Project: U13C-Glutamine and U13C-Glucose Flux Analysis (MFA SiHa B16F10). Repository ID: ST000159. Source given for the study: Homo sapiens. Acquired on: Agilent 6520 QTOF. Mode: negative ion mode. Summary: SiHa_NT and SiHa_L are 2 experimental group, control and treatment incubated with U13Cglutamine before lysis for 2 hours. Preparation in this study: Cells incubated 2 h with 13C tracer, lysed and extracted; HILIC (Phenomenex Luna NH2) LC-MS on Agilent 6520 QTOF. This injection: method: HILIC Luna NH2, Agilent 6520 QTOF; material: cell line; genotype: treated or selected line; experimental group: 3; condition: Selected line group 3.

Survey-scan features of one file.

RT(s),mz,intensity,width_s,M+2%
254,90.020,1.9e3,45,-
254,404.142,1.4e3,35,-
255,871.545,3.5e3,27,-
255,827.577,2.1e3,32,-
255,701.537,1.0e3,12,-
256,805.509,2.3e3,8,-
256,869.564,1.9e3,54,-
256,482.281,1.8e3,11,-
256,831.506,1.5e3,25,-
256,811.518,1.5e3,32,-
256,812.521,1.4e3,25,-
257,912.565,2.5e3,25,-
257,243.066,2.2e3,35,-
257,213.184,1.7e3,33,-
257,819.538,1.6e3,18,-
257,146.081,1.4e3,49,-
257,151.041,1.4e3,18,-
257,898.584,1.4e3,10,-
258,277.142,3.2e3,27,-
258,807.506,2.9e3,23,-
258,842.554,2.4e3,54,-
258,911.570,1.8e3,34,-
258,848.576,1.7e3,17,-
258,225.185,1.7e3,28,-
258,430.221,1.7e3,22,-
258,892.590,1.7e3,9,-
258,122.044,1.3e3,55,-
258,188.986,1.1e3,12,-
258,245.096,1.1e3,11,-
258,897.574,1.1e3,24,-
258,285.043,1.1e3,17,-
259,367.068,2.3e3,5,-
259,874.569,1.8e3,13,-
259,387.181,1.6e3,21,-
259,299.253,1.4e3,11,-
259,151.046,1.0e3,10,-
259,818.544,1.0e3,21,-
259,894.584,1.0e3,51,-
260,810.512,3.2e3,27,-
260,110.045,3.2e3,55,-
